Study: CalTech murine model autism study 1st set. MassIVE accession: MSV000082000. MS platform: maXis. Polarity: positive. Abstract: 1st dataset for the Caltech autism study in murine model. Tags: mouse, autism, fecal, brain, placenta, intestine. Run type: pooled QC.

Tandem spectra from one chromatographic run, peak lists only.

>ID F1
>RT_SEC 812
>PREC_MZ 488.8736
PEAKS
moz: 80.9471; h: 17
moz: 90.9771; h: 36
moz: 107.9654; h: 21
moz: 158.9667; h: 39
moz: 216.9253; h: 75
moz: 226.9521; h: 100
moz: 352.8908; h: 23
moz: 354.9087; h: 18
moz: 420.8874; h: 31
moz: 487.3275; h: 30
END

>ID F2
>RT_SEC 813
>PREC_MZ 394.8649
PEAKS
moz: 90.9767; h: 81
moz: 107.9655; h: 15
moz: 135.0020; h: 17
moz: 145.0392; h: 12
moz: 158.9635; h: 59
moz: 189.0505; h: 12
moz: 200.9598; h: 14
moz: 226.9496; h: 100
moz: 227.9586; h: 22
moz: 393.2150; h: 31
END

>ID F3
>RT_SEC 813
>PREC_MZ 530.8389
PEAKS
moz: 82.9455; h: 8
moz: 90.9761; h: 43
moz: 135.0089; h: 8
moz: 158.9591; h: 9
moz: 226.9504; h: 100
moz: 227.9505; h: 8
moz: 254.9727; h: 9
moz: 293.8765; h: 9
moz: 360.8014; h: 11
moz: 402.8091; h: 8
END

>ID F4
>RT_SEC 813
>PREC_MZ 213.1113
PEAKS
moz: 130.0848; h: 6
moz: 146.0652; h: 9
moz: 198.1069; h: 5
moz: 213.1113; h: 100
END

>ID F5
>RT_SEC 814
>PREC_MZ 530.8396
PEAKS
moz: 90.9758; h: 27
moz: 158.9617; h: 28
moz: 162.9893; h: 21
moz: 216.9239; h: 17
moz: 226.9547; h: 100
moz: 243.9415; h: 20
moz: 296.8618; h: 17
moz: 314.0284; h: 13
moz: 362.9220; h: 20
moz: 462.8792; h: 13
END

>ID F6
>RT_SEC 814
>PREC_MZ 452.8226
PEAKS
moz: 80.9469; h: 50
moz: 90.9751; h: 23
moz: 107.9693; h: 12
moz: 135.0040; h: 9
moz: 158.9605; h: 16
moz: 162.9961; h: 9
moz: 216.9227; h: 100
moz: 226.8839; h: 13
moz: 226.9485; h: 33
moz: 284.0652; h: 9
END

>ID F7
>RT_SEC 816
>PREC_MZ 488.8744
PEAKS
moz: 80.9460; h: 16
moz: 135.0040; h: 18
moz: 158.9612; h: 31
moz: 216.9234; h: 79
moz: 218.9211; h: 34
moz: 226.9557; h: 52
moz: 284.9124; h: 21
moz: 317.9562; h: 17
moz: 422.8813; h: 21
moz: 487.3237; h: 100
END

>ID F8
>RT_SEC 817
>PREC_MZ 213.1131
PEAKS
moz: 160.0983; h: 4
moz: 198.0932; h: 4
moz: 213.1117; h: 100
END

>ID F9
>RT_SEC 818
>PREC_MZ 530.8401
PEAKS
moz: 90.9760; h: 43
moz: 158.9649; h: 49
moz: 162.9948; h: 17
moz: 184.8889; h: 16
moz: 216.9210; h: 21
moz: 226.9532; h: 100
moz: 258.0100; h: 13
moz: 278.0145; h: 13
moz: 362.9152; h: 14
moz: 487.0645; h: 15
END

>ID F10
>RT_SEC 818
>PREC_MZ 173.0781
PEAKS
moz: 114.0926; h: 10
moz: 120.0576; h: 5
moz: 132.0836; h: 9
moz: 148.0902; h: 7
moz: 173.0788; h: 100
END

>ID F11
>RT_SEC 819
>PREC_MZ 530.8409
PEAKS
moz: 87.9703; h: 9
moz: 90.9778; h: 15
moz: 91.0092; h: 10
moz: 158.9648; h: 17
moz: 226.9516; h: 100
moz: 291.8856; h: 13
moz: 302.0377; h: 15
moz: 362.9239; h: 16
moz: 394.8788; h: 11
moz: 460.9077; h: 9
END

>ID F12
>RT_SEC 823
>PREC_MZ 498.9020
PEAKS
moz: 80.9471; h: 33
moz: 90.9764; h: 38
moz: 132.9854; h: 13
moz: 158.9653; h: 23
moz: 208.8902; h: 17
moz: 216.9271; h: 26
moz: 226.9524; h: 100
moz: 256.9126; h: 14
moz: 284.8192; h: 25
moz: 362.9313; h: 29
END

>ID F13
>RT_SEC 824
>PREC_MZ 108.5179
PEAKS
moz: 80.9416; h: 100
END

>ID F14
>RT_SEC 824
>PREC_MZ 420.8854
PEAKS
moz: 82.9428; h: 21
moz: 95.0105; h: 15
moz: 158.9644; h: 39
moz: 175.0357; h: 13
moz: 216.9232; h: 100
moz: 218.9207; h: 14
moz: 220.9569; h: 12
moz: 226.9507; h: 81
moz: 236.8939; h: 12
moz: 354.8949; h: 13
END

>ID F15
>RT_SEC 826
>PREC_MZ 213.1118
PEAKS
moz: 130.0594; h: 6
moz: 172.0029; h: 5
moz: 192.9937; h: 7
moz: 213.1131; h: 100
END

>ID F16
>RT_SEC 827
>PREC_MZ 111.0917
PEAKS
moz: 82.9374; h: 13
moz: 111.0908; h: 100
END

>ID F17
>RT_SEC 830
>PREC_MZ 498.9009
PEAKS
moz: 80.9501; h: 12
moz: 90.9748; h: 39
moz: 158.9634; h: 42
moz: 162.9924; h: 19
moz: 184.8886; h: 12
moz: 216.9262; h: 12
moz: 226.9504; h: 100
moz: 231.9797; h: 12
moz: 304.8031; h: 12
moz: 362.9289; h: 29
END

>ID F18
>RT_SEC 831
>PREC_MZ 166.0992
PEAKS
moz: 98.8611; h: 11
moz: 123.0899; h: 9
moz: 124.0835; h: 62
moz: 125.0856; h: 15
moz: 148.0842; h: 11
moz: 149.0847; h: 8
moz: 166.0998; h: 100
END

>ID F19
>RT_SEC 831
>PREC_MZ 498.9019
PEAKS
moz: 90.9755; h: 40
moz: 158.9634; h: 36
moz: 184.8884; h: 13
moz: 226.9507; h: 100
moz: 293.8705; h: 10
moz: 296.8676; h: 10
moz: 362.9280; h: 37
moz: 430.9243; h: 8
moz: 481.3772; h: 8
moz: 497.3508; h: 7
END

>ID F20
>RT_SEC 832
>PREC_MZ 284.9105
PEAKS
moz: 80.9469; h: 33
moz: 82.9447; h: 9
moz: 90.9775; h: 41
moz: 158.9691; h: 10
moz: 215.8838; h: 12
moz: 216.9240; h: 100
moz: 228.1024; h: 10
moz: 228.8979; h: 11
moz: 233.8921; h: 14
moz: 261.8989; h: 15
END

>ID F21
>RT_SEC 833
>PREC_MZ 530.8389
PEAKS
moz: 82.9461; h: 6
moz: 90.9753; h: 19
moz: 107.9651; h: 9
moz: 158.9636; h: 40
moz: 162.9988; h: 6
moz: 168.0370; h: 5
moz: 170.0271; h: 5
moz: 226.9503; h: 100
moz: 414.1138; h: 6
moz: 464.9654; h: 6
END

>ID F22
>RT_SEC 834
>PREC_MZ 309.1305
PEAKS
moz: 80.9471; h: 28
moz: 82.9473; h: 100
moz: 90.9764; h: 88
moz: 134.9996; h: 28
moz: 140.9098; h: 30
moz: 147.0135; h: 35
moz: 190.8996; h: 31
moz: 232.9214; h: 32
moz: 232.9649; h: 47
moz: 307.1561; h: 39
END

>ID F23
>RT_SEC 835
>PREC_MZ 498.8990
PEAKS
moz: 80.9484; h: 14
moz: 90.9795; h: 31
moz: 158.9627; h: 60
moz: 216.9253; h: 22
moz: 226.9503; h: 100
moz: 243.9247; h: 15
moz: 267.0432; h: 13
moz: 332.8058; h: 13
moz: 362.9368; h: 29
moz: 432.8755; h: 18
END

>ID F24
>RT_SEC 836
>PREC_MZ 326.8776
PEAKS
moz: 90.9759; h: 68
moz: 158.9628; h: 100
moz: 216.9251; h: 13
moz: 220.9614; h: 7
moz: 243.8868; h: 16
moz: 256.8835; h: 8
moz: 261.8948; h: 16
moz: 263.9083; h: 9
moz: 281.8973; h: 11
moz: 284.9101; h: 11
END

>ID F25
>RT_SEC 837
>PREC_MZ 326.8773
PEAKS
moz: 90.9761; h: 100
moz: 116.9703; h: 14
moz: 158.9632; h: 96
moz: 174.0164; h: 8
moz: 216.9259; h: 10
moz: 238.8784; h: 8
moz: 263.8838; h: 16
moz: 267.1717; h: 9
moz: 279.9041; h: 13
moz: 281.8796; h: 8
END

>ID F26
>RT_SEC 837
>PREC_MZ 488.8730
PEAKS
moz: 80.9482; h: 48
moz: 90.9772; h: 25
moz: 133.1601; h: 19
moz: 158.9656; h: 31
moz: 216.9236; h: 100
moz: 226.9533; h: 25
moz: 352.8942; h: 20
moz: 420.8824; h: 16
moz: 487.2700; h: 16
moz: 487.3319; h: 64
END

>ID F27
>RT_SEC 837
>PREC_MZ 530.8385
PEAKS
moz: 90.9766; h: 27
moz: 135.0046; h: 11
moz: 158.9667; h: 64
moz: 168.0394; h: 12
moz: 216.9208; h: 24
moz: 226.9542; h: 100
moz: 233.0819; h: 9
moz: 364.8829; h: 10
moz: 399.7883; h: 12
moz: 486.9604; h: 10
END

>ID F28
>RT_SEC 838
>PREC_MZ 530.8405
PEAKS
moz: 90.9736; h: 24
moz: 158.9651; h: 46
moz: 184.8909; h: 18
moz: 218.9194; h: 19
moz: 226.9521; h: 100
moz: 298.9782; h: 21
moz: 315.9792; h: 18
moz: 362.9319; h: 19
moz: 379.7996; h: 18
moz: 395.0214; h: 17
END

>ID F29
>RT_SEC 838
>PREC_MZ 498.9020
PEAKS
moz: 80.9475; h: 21
moz: 90.9771; h: 39
moz: 158.9637; h: 80
moz: 162.9965; h: 46
moz: 184.8863; h: 19
moz: 216.9167; h: 20
moz: 226.9523; h: 100
moz: 294.9404; h: 26
moz: 328.8760; h: 17
moz: 362.9276; h: 82
END

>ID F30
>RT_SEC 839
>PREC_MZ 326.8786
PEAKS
moz: 90.9772; h: 65
moz: 91.9800; h: 6
moz: 135.0018; h: 7
moz: 158.9647; h: 100
moz: 159.9657; h: 8
moz: 200.8548; h: 7
moz: 209.0277; h: 11
moz: 216.9326; h: 10
moz: 251.9106; h: 8
moz: 261.8917; h: 16
END

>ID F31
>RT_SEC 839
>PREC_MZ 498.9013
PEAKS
moz: 90.9758; h: 38
moz: 158.9641; h: 33
moz: 216.9220; h: 16
moz: 226.9534; h: 100
moz: 230.9924; h: 8
moz: 268.9636; h: 8
moz: 294.9423; h: 20
moz: 326.8990; h: 7
moz: 362.9328; h: 27
moz: 430.9195; h: 24
END

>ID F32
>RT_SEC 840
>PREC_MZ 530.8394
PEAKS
moz: 80.9469; h: 8
moz: 82.9448; h: 8
moz: 90.9753; h: 23
moz: 134.9998; h: 9
moz: 158.9618; h: 22
moz: 190.0091; h: 8
moz: 190.9066; h: 8
moz: 226.9242; h: 10
moz: 226.9524; h: 100
moz: 362.9230; h: 14
END

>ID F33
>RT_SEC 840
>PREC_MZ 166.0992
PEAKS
moz: 80.9453; h: 8
moz: 122.0596; h: 8
moz: 123.0783; h: 10
moz: 123.8492; h: 7
moz: 124.0842; h: 42
moz: 125.0761; h: 21
moz: 125.1057; h: 7
moz: 148.0854; h: 15
moz: 149.0849; h: 13
moz: 166.1000; h: 100
END

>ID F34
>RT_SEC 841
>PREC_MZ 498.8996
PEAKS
moz: 90.9767; h: 50
moz: 158.9639; h: 42
moz: 184.8899; h: 14
moz: 216.9202; h: 31
moz: 226.9091; h: 14
moz: 226.9497; h: 100
moz: 229.1369; h: 11
moz: 242.8505; h: 14
moz: 294.9402; h: 19
moz: 362.9294; h: 15
END

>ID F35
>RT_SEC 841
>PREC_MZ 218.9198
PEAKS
moz: 80.9467; h: 7
moz: 82.9456; h: 100
moz: 90.9778; h: 18
moz: 110.0794; h: 11
moz: 145.9501; h: 6
moz: 155.9350; h: 9
moz: 176.1082; h: 6
moz: 178.8733; h: 8
moz: 217.1442; h: 8
END

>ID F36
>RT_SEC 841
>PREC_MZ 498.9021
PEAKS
moz: 158.9628; h: 51
moz: 159.9680; h: 13
moz: 184.8863; h: 14
moz: 206.8967; h: 13
moz: 216.9221; h: 22
moz: 226.9501; h: 100
moz: 294.9361; h: 12
moz: 296.9938; h: 12
moz: 362.9257; h: 20
moz: 430.9107; h: 30
END

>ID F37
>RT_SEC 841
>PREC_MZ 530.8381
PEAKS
moz: 90.9765; h: 25
moz: 108.9997; h: 11
moz: 158.9622; h: 32
moz: 216.9273; h: 14
moz: 226.9065; h: 12
moz: 226.9498; h: 100
moz: 227.9525; h: 11
moz: 257.1246; h: 11
moz: 359.9174; h: 14
moz: 362.9261; h: 17
END

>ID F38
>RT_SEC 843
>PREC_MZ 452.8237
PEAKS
moz: 80.9465; h: 37
moz: 90.9767; h: 48
moz: 148.9359; h: 13
moz: 158.9617; h: 26
moz: 216.9211; h: 100
moz: 218.9151; h: 13
moz: 226.9512; h: 49
moz: 242.8634; h: 16
moz: 371.1681; h: 17
moz: 404.9839; h: 13
END

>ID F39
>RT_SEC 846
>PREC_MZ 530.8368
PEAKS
moz: 90.9756; h: 30
moz: 119.1081; h: 7
moz: 156.1139; h: 7
moz: 158.9640; h: 35
moz: 226.9489; h: 100
moz: 242.8587; h: 7
moz: 267.0703; h: 8
moz: 284.9741; h: 7
moz: 317.7903; h: 7
moz: 372.1517; h: 7
END

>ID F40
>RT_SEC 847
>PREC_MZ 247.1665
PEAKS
moz: 124.0860; h: 100
moz: 134.0325; h: 8
moz: 148.0855; h: 12
moz: 161.0376; h: 10
moz: 165.1193; h: 14
moz: 189.1143; h: 6
moz: 205.1726; h: 7
moz: 206.1440; h: 7
moz: 207.8831; h: 6
moz: 230.1468; h: 11
END

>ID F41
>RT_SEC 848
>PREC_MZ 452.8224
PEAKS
moz: 80.9482; h: 48
moz: 90.9786; h: 35
moz: 145.0545; h: 12
moz: 158.9645; h: 40
moz: 216.9247; h: 100
moz: 226.9535; h: 26
moz: 315.1895; h: 13
moz: 348.7701; h: 12
moz: 388.9560; h: 12
moz: 419.1799; h: 15
END

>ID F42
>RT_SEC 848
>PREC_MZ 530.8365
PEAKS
moz: 80.9472; h: 12
moz: 90.9789; h: 26
moz: 158.9651; h: 10
moz: 170.0371; h: 7
moz: 206.8970; h: 11
moz: 226.9520; h: 100
moz: 228.9517; h: 7
moz: 298.9708; h: 9
moz: 362.9214; h: 14
moz: 486.9033; h: 7
END

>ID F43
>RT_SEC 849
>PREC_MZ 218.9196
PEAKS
moz: 80.9474; h: 10
moz: 82.9441; h: 100
moz: 90.9780; h: 57
moz: 135.9026; h: 10
moz: 136.0914; h: 11
moz: 153.9443; h: 13
moz: 175.0583; h: 12
moz: 177.1139; h: 9
moz: 179.0453; h: 9
moz: 217.1063; h: 13
END

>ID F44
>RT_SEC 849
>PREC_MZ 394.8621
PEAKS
moz: 90.9757; h: 49
moz: 135.0027; h: 14
moz: 147.0532; h: 17
moz: 158.9473; h: 15
moz: 158.9649; h: 15
moz: 184.8925; h: 16
moz: 225.8812; h: 16
moz: 226.9515; h: 100
moz: 327.0667; h: 14
moz: 393.2127; h: 22
END

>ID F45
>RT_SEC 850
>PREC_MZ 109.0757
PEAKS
moz: 99.4805; h: 11
moz: 109.0748; h: 100
END

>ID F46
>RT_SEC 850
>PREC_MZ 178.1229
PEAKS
moz: 119.0488; h: 20
moz: 137.1088; h: 5
moz: 148.0865; h: 7
moz: 153.9468; h: 9
moz: 176.1147; h: 12
moz: 178.1235; h: 100
END

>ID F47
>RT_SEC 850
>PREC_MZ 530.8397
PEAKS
moz: 80.9466; h: 9
moz: 90.9616; h: 5
moz: 90.9769; h: 23
moz: 158.9648; h: 24
moz: 226.9024; h: 9
moz: 226.9507; h: 100
moz: 314.8261; h: 7
moz: 362.9224; h: 9
moz: 467.0917; h: 6
moz: 482.9813; h: 6
END

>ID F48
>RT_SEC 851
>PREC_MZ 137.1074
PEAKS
moz: 80.9482; h: 9
moz: 137.1077; h: 100
END

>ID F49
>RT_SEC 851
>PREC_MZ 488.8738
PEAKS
moz: 158.9609; h: 21
moz: 170.0289; h: 15
moz: 184.8906; h: 23
moz: 216.9215; h: 87
moz: 218.9222; h: 24
moz: 226.9520; h: 100
moz: 352.8820; h: 18
moz: 420.7885; h: 24
moz: 420.8948; h: 21
moz: 487.3237; h: 74
END

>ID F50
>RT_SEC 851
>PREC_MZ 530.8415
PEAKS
moz: 90.9764; h: 17
moz: 158.9655; h: 44
moz: 208.8953; h: 6
moz: 216.9306; h: 5
moz: 226.8985; h: 7
moz: 226.9503; h: 100
moz: 229.9534; h: 5
moz: 270.9673; h: 7
moz: 362.9257; h: 15
moz: 461.8860; h: 6
END

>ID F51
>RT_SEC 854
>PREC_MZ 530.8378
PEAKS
moz: 90.9752; h: 33
moz: 135.0022; h: 9
moz: 158.9642; h: 34
moz: 192.0355; h: 11
moz: 216.9233; h: 12
moz: 226.9509; h: 100
moz: 257.0377; h: 10
moz: 394.8855; h: 11
moz: 528.8508; h: 9
moz: 529.3203; h: 20
END

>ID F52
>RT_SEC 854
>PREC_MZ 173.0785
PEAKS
moz: 130.0604; h: 17
moz: 141.0335; h: 6
moz: 173.0815; h: 100
END

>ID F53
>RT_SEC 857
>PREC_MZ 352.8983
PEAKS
moz: 80.9478; h: 40
moz: 82.9414; h: 20
moz: 90.9758; h: 78
moz: 108.9923; h: 11
moz: 158.9651; h: 14
moz: 213.0584; h: 11
moz: 216.9199; h: 100
moz: 218.9193; h: 32
moz: 226.9494; h: 78
moz: 286.0944; h: 16
END

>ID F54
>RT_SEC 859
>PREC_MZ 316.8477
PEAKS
moz: 80.9481; h: 100
moz: 107.9702; h: 12
moz: 158.9667; h: 14
moz: 181.0644; h: 14
moz: 184.8819; h: 11
moz: 189.9507; h: 14
moz: 192.0919; h: 12
moz: 206.8752; h: 10
moz: 216.9199; h: 10
moz: 259.0746; h: 14
END

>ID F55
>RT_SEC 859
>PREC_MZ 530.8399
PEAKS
moz: 90.9771; h: 18
moz: 135.0013; h: 10
moz: 158.9620; h: 13
moz: 162.9997; h: 7
moz: 191.0346; h: 7
moz: 216.9277; h: 6
moz: 226.9509; h: 100
moz: 290.9605; h: 5
moz: 362.9212; h: 9
moz: 502.9009; h: 6
END

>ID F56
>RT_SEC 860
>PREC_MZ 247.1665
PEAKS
moz: 80.9501; h: 23
moz: 124.0867; h: 100
moz: 125.0920; h: 10
moz: 148.0863; h: 8
moz: 162.9065; h: 20
moz: 190.0131; h: 9
moz: 200.1195; h: 9
moz: 212.8740; h: 11
moz: 229.1061; h: 9
moz: 247.1691; h: 72
END

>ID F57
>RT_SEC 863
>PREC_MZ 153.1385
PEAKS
moz: 120.0250; h: 4
moz: 134.0630; h: 5
moz: 135.9704; h: 3
moz: 153.1397; h: 100
END

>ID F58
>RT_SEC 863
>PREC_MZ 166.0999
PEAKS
moz: 83.0598; h: 8
moz: 85.0739; h: 9
moz: 108.0792; h: 7
moz: 109.0743; h: 9
moz: 122.9819; h: 8
moz: 124.0862; h: 70
moz: 125.0840; h: 7
moz: 126.0748; h: 6
moz: 148.0798; h: 8
moz: 166.0959; h: 100
END

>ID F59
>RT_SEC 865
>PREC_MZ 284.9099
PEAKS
moz: 80.9481; h: 48
moz: 82.9454; h: 11
moz: 90.9756; h: 36
moz: 101.0667; h: 11
moz: 216.9223; h: 100
moz: 218.9244; h: 20
moz: 229.8999; h: 11
moz: 253.9038; h: 11
moz: 261.8959; h: 11
moz: 283.1164; h: 10
END

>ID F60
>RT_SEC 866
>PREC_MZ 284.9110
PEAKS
moz: 80.9480; h: 29
moz: 90.9750; h: 34
moz: 157.9699; h: 11
moz: 158.9634; h: 27
moz: 216.9238; h: 100
moz: 218.9223; h: 16
moz: 235.9201; h: 12
moz: 245.8769; h: 11
moz: 263.8885; h: 13
moz: 279.9055; h: 14
END

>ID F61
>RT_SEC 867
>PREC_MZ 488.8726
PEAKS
moz: 80.9478; h: 37
moz: 90.9755; h: 83
moz: 158.9653; h: 87
moz: 216.9207; h: 76
moz: 218.9179; h: 18
moz: 226.9506; h: 100
moz: 352.8951; h: 53
moz: 420.8727; h: 68
moz: 422.8835; h: 18
moz: 487.3232; h: 61
END

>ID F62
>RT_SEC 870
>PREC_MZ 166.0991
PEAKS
moz: 82.9458; h: 8
moz: 108.0408; h: 10
moz: 108.9997; h: 7
moz: 121.0724; h: 10
moz: 124.0676; h: 4
moz: 124.0878; h: 47
moz: 149.0812; h: 9
moz: 166.1004; h: 100
END

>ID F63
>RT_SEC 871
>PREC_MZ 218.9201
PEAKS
moz: 80.9481; h: 21
moz: 82.9440; h: 100
moz: 90.9759; h: 26
moz: 137.0818; h: 10
moz: 146.0195; h: 12
moz: 153.9415; h: 13
moz: 160.0883; h: 10
moz: 162.0496; h: 13
moz: 177.1157; h: 14
moz: 217.1154; h: 12
END

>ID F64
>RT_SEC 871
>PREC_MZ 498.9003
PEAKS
moz: 80.9482; h: 8
moz: 90.9763; h: 11
moz: 139.9725; h: 6
moz: 158.9623; h: 21
moz: 184.8902; h: 10
moz: 188.0376; h: 7
moz: 216.9299; h: 9
moz: 226.9513; h: 100
moz: 294.9572; h: 8
moz: 362.9180; h: 27
END

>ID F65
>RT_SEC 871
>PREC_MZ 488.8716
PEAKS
moz: 90.9756; h: 14
moz: 158.9639; h: 51
moz: 216.9233; h: 47
moz: 226.9538; h: 100
moz: 268.9717; h: 14
moz: 288.9356; h: 13
moz: 352.8078; h: 17
moz: 352.8955; h: 41
moz: 420.8839; h: 34
moz: 487.3168; h: 82
END

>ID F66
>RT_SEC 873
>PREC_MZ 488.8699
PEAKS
moz: 80.9488; h: 14
moz: 90.9752; h: 17
moz: 216.9194; h: 20
moz: 226.9522; h: 100
moz: 352.9029; h: 59
moz: 354.8926; h: 14
moz: 354.9806; h: 14
moz: 486.3438; h: 13
moz: 487.2803; h: 17
moz: 487.3347; h: 39
END

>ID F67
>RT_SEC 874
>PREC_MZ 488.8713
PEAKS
moz: 80.9470; h: 25
moz: 90.9769; h: 28
moz: 158.9645; h: 59
moz: 216.9228; h: 67
moz: 218.9217; h: 18
moz: 226.9525; h: 100
moz: 284.7797; h: 14
moz: 352.8963; h: 47
moz: 362.9245; h: 23
moz: 487.3244; h: 75
END

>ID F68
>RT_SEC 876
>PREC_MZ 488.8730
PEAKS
moz: 80.9473; h: 15
moz: 158.9643; h: 37
moz: 184.8912; h: 16
moz: 216.9249; h: 49
moz: 218.9162; h: 25
moz: 226.9516; h: 100
moz: 352.8935; h: 50
moz: 354.8863; h: 17
moz: 487.3208; h: 42
moz: 487.3698; h: 17
END

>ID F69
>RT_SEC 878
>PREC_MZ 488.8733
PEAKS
moz: 80.9497; h: 19
moz: 158.9664; h: 27
moz: 193.1674; h: 16
moz: 216.9250; h: 62
moz: 218.9188; h: 16
moz: 226.9515; h: 100
moz: 352.9034; h: 36
moz: 486.3689; h: 16
moz: 487.3269; h: 28
moz: 487.3656; h: 29
END

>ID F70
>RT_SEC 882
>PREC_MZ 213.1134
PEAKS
moz: 130.0858; h: 7
moz: 146.0839; h: 6
moz: 173.0955; h: 5
moz: 189.8943; h: 7
moz: 196.0916; h: 6
moz: 198.0713; h: 6
moz: 213.1112; h: 100
END

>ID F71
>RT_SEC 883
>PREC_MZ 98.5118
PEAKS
moz: 92.9472; h: 9
moz: 97.0096; h: 100
END

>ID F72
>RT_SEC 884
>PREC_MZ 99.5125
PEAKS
moz: 78.9988; h: 14
moz: 87.0040; h: 27
moz: 88.0047; h: 44
moz: 93.0035; h: 4
moz: 96.0103; h: 11
moz: 97.0094; h: 100
moz: 98.0073; h: 15
END

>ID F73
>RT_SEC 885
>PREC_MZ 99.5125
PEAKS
moz: 87.0067; h: 11
moz: 88.0040; h: 31
moz: 92.9497; h: 5
moz: 97.0096; h: 100
moz: 98.0065; h: 11
END

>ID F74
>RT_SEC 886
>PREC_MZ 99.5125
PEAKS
moz: 78.9985; h: 11
moz: 87.0044; h: 5
moz: 88.0046; h: 35
moz: 89.0027; h: 5
moz: 97.0101; h: 100
moz: 98.0073; h: 9
END

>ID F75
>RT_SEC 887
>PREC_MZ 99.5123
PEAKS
moz: 79.0006; h: 7
moz: 87.0044; h: 30
moz: 88.0049; h: 45
moz: 89.0029; h: 7
moz: 96.0094; h: 11
moz: 97.0095; h: 100
moz: 98.0073; h: 10
END

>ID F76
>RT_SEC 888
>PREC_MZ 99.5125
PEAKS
moz: 74.9385; h: 5
moz: 87.0037; h: 65
moz: 88.0041; h: 51
moz: 89.0023; h: 10
moz: 96.0094; h: 46
moz: 97.0094; h: 100
moz: 98.0083; h: 21
END

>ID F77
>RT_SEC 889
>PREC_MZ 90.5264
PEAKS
moz: 77.9981; h: 11
moz: 87.0041; h: 100
moz: 88.0048; h: 26
moz: 88.0233; h: 26
moz: 89.0018; h: 5
END

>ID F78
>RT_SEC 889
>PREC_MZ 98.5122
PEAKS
moz: 77.9988; h: 18
moz: 86.0045; h: 4
moz: 87.0040; h: 100
moz: 88.0053; h: 11
moz: 88.0235; h: 7
moz: 90.9449; h: 4
moz: 96.0087; h: 63
moz: 97.0094; h: 29
END

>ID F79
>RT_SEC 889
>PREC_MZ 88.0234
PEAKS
moz: 77.0022; h: 14
moz: 78.0003; h: 52
moz: 82.0042; h: 10
moz: 86.0061; h: 100
END

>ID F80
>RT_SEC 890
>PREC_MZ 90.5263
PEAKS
moz: 77.9982; h: 8
moz: 79.0179; h: 10
moz: 87.0042; h: 100
moz: 88.0040; h: 6
moz: 88.0232; h: 23
END

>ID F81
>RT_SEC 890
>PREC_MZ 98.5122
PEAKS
moz: 77.9990; h: 8
moz: 86.0076; h: 5
moz: 87.0042; h: 100
moz: 95.0107; h: 5
moz: 96.0092; h: 82
moz: 97.0073; h: 5
END

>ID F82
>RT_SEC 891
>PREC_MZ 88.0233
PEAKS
moz: 78.0024; h: 14
moz: 86.0066; h: 100
END

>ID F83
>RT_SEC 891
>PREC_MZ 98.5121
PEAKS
moz: 77.9987; h: 10
moz: 87.0043; h: 100
moz: 90.9486; h: 6
moz: 96.0093; h: 73
moz: 97.0093; h: 6
END

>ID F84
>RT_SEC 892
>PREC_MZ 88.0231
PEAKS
moz: 77.0015; h: 7
moz: 77.9975; h: 17
moz: 86.0065; h: 100
moz: 86.0664; h: 5
END

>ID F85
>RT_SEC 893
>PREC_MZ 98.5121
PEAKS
moz: 77.9988; h: 11
moz: 86.0071; h: 4
moz: 87.0043; h: 100
moz: 95.0119; h: 4
moz: 96.0095; h: 71
moz: 97.0109; h: 8
END

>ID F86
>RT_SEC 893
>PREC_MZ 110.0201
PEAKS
moz: 77.9990; h: 12
moz: 86.0064; h: 10
moz: 87.0041; h: 100
moz: 95.0123; h: 4
moz: 96.0091; h: 51
moz: 98.0139; h: 5
moz: 99.0131; h: 32
moz: 99.9478; h: 5
moz: 105.0140; h: 8
END

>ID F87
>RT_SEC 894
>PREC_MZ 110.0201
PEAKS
moz: 77.9988; h: 16
moz: 86.0066; h: 9
moz: 87.0041; h: 100
moz: 95.0107; h: 4
moz: 96.0094; h: 68
moz: 98.0141; h: 11
moz: 99.0131; h: 52
moz: 99.9479; h: 6
moz: 110.0201; h: 4
END

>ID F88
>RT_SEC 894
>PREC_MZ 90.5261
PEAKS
moz: 77.9992; h: 8
moz: 87.0042; h: 100
moz: 88.0054; h: 5
END

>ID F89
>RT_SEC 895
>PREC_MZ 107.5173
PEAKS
moz: 78.9954; h: 26
moz: 86.0064; h: 100
moz: 87.0049; h: 27
moz: 88.9519; h: 20
moz: 94.9968; h: 15
moz: 95.0108; h: 23
moz: 96.0054; h: 32
moz: 97.9537; h: 49
moz: 104.0149; h: 20
END

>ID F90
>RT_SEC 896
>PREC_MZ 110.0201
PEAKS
moz: 77.9989; h: 14
moz: 86.0065; h: 10
moz: 87.0043; h: 100
moz: 95.0109; h: 5
moz: 96.0097; h: 63
moz: 98.0154; h: 5
moz: 99.0133; h: 34
moz: 99.9480; h: 5
END

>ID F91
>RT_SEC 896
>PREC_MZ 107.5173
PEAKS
moz: 76.9997; h: 31
moz: 86.0068; h: 100
moz: 88.9533; h: 32
moz: 89.0597; h: 32
moz: 90.9469; h: 31
moz: 95.0119; h: 84
moz: 97.0092; h: 33
END

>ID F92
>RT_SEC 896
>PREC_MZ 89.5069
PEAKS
moz: 77.9987; h: 11
moz: 86.0057; h: 5
moz: 87.0041; h: 100
END

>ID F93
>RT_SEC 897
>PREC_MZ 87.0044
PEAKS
moz: 74.9402; h: 1
moz: 77.0023; h: 2
moz: 77.9986; h: 7
moz: 79.9987; h: 1
moz: 81.9370; h: 1
moz: 82.9967; h: 1
moz: 84.0156; h: 1
moz: 84.9603; h: 8
moz: 85.0497; h: 1
moz: 87.0043; h: 100
END

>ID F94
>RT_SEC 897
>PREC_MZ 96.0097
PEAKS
moz: 86.0071; h: 51
moz: 87.0045; h: 100
moz: 88.9514; h: 5
moz: 90.9479; h: 11
moz: 96.0094; h: 35
END

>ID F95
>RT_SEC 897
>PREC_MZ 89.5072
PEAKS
moz: 77.9990; h: 8
moz: 86.0073; h: 5
moz: 87.0043; h: 100
END

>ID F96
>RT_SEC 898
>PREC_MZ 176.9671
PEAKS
moz: 84.9616; h: 25
moz: 97.9700; h: 26
moz: 114.9707; h: 43
moz: 122.9678; h: 23
moz: 128.9509; h: 49
moz: 134.9568; h: 38
moz: 149.0150; h: 29
moz: 158.9634; h: 100
moz: 159.9709; h: 85
moz: 163.9865; h: 29
END

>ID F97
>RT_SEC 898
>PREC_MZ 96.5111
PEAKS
moz: 78.0000; h: 15
moz: 86.0076; h: 25
moz: 87.0041; h: 100
moz: 88.0056; h: 5
moz: 90.9476; h: 30
END

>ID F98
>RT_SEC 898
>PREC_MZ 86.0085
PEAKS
moz: 77.0031; h: 15
moz: 77.9993; h: 100
moz: 82.9974; h: 12
moz: 86.0069; h: 90
END

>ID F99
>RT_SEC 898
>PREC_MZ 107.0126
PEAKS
moz: 86.0060; h: 32
moz: 87.0042; h: 100
moz: 88.0078; h: 8
moz: 90.9470; h: 27
moz: 95.0122; h: 19
moz: 96.0109; h: 18
moz: 97.9522; h: 11
moz: 98.0072; h: 9
moz: 99.9488; h: 53
moz: 100.9424; h: 10
END

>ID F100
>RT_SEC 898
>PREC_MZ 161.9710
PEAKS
moz: 84.9586; h: 45
moz: 90.9457; h: 14
moz: 97.9692; h: 100
moz: 113.9631; h: 76
moz: 114.9650; h: 16
moz: 115.9788; h: 12
moz: 131.9721; h: 38
moz: 141.9588; h: 48
moz: 149.9881; h: 14
moz: 159.9741; h: 38
END

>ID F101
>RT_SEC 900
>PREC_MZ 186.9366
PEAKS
moz: 84.9605; h: 29
moz: 117.9809; h: 92
moz: 118.9460; h: 45
moz: 119.9768; h: 30
moz: 125.9606; h: 34
moz: 131.9757; h: 31
moz: 145.9285; h: 29
moz: 159.9701; h: 31
moz: 163.9402; h: 100
moz: 181.9500; h: 60
END

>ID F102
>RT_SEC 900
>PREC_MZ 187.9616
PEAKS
moz: 105.9335; h: 21
moz: 114.9723; h: 30
moz: 118.9433; h: 43
moz: 119.9746; h: 19
moz: 128.9495; h: 26
moz: 136.9544; h: 32
moz: 145.9312; h: 46
moz: 153.9543; h: 24
moz: 163.9405; h: 100
moz: 181.9515; h: 87
END

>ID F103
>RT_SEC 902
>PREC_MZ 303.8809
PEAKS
moz: 215.8925; h: 18
moz: 224.8983; h: 13
moz: 226.8973; h: 17
moz: 237.8943; h: 17
moz: 251.8839; h: 14
moz: 253.8826; h: 100
moz: 254.8904; h: 15
moz: 271.8932; h: 15
moz: 280.8665; h: 21
moz: 281.8739; h: 15
END
